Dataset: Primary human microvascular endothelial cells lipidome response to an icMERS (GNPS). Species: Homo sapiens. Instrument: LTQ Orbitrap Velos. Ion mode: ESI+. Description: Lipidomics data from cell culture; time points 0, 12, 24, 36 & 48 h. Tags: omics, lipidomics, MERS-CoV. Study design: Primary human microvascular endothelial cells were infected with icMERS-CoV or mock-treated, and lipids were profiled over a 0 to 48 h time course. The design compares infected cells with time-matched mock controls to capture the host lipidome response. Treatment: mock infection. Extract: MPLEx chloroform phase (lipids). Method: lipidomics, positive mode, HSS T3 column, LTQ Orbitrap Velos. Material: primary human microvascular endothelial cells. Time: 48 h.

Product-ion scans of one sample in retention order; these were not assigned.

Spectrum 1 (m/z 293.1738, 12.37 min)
95.085;13
109.101;243
121.028;52
121.101;23
123.080;23
123.117;34
125.096;13
127.111;12
135.116;16
137.096;25
137.132;13
149.059;740
149.132;18
151.111;17
181.049;12
209.117;20
237.112;46
249.232;58
275.162;14
275.200;19
275.235;17
293.173;999

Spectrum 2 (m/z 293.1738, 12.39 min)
109.111;999
123.109;78
127.100;679
149.052;562
151.098;52
155.046;23
167.119;94
171.144;24
181.230;65
193.191;35
195.088;58
209.165;61
219.220;61
223.239;31
235.241;61
237.130;378
247.287;67
251.148;27
257.188;94
265.203;48
275.209;889
276.224;28

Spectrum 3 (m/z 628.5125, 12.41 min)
140.107;45
377.236;23
403.333;14
474.378;58
489.377;226
490.398;48
515.537;55
516.405;999
517.364;155
593.471;10
610.478;32
611.451;34

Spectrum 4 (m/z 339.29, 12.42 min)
123.066;27
137.159;13
140.113;14
149.154;32
151.146;74
163.082;12
165.142;20
179.082;20
193.245;17
197.181;36
217.120;217
265.297;20
269.121;43
275.310;52
279.277;14
281.229;29
283.119;376
285.179;51
293.187;67
303.289;125
321.259;999
322.379;27

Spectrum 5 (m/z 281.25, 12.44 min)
111.120;38
123.072;82
137.107;48
149.130;39
151.135;44
155.090;41
165.190;37
169.131;111
179.178;52
193.095;38
197.153;51
205.153;44
207.141;61
211.119;36
221.175;40
223.184;105
225.090;81
235.182;67
239.226;45
245.256;294
263.215;999
264.273;41

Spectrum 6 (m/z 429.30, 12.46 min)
271.168;71
272.154;84
299.227;15
300.276;26
313.208;14
315.299;30
316.206;63
317.184;128
341.064;40
364.657;72
365.312;30
366.438;13
369.280;13
371.254;22
373.267;21
383.288;77
384.309;293
393.295;18
397.305;15
411.266;114
412.282;36
420.849;999

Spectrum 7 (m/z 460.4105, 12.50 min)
140.116;115
209.212;11
235.219;11
321.282;327
322.246;15
347.430;95
348.324;999
349.305;63
404.362;15
415.282;18
442.384;53
443.319;60

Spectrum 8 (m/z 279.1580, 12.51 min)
109.115;12
123.166;11
135.139;12
137.154;14
149.032;236
151.176;20
163.165;14
165.188;14
167.120;21
181.134;23
191.165;13
195.127;29
205.075;999
209.230;18
221.236;21
223.114;42
233.201;25
235.226;11
237.216;11
243.207;33
261.241;250

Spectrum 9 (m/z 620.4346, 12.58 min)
121.064;215
131.070;67
133.086;999
147.080;140
149.096;56
163.111;33
165.091;321
167.106;38
175.096;38
177.112;275
191.106;77
209.117;139
211.132;33
221.138;49
233.189;489
235.132;36
259.205;88
277.216;910
303.231;31
321.242;88
491.284;64
603.410;52

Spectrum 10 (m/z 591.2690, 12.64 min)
177.118;15
209.159;19
235.124;47
277.214;43
279.174;20
291.192;13
292.234;13
321.281;33
322.262;15
447.419;13
448.206;16
461.207;95
462.229;37
519.199;67
519.902;19
531.365;13
555.440;14
561.034;20
573.404;858
574.420;999
582.222;674
582.912;200

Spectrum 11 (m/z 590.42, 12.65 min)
133.081;10
209.173;10
235.112;21
277.191;20
279.219;13
291.226;18
321.347;12
335.317;11
447.253;19
461.280;57
519.029;49
555.475;12
560.197;23
572.683;68
573.476;999
582.079;391

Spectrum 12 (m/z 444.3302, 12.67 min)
121.064;354
133.086;555
147.080;74
149.096;13
165.091;492
177.112;103
191.106;16
209.117;262
221.138;11
227.127;82
233.189;189
253.143;12
271.153;69
277.215;296
315.179;999
321.240;30
427.304;97
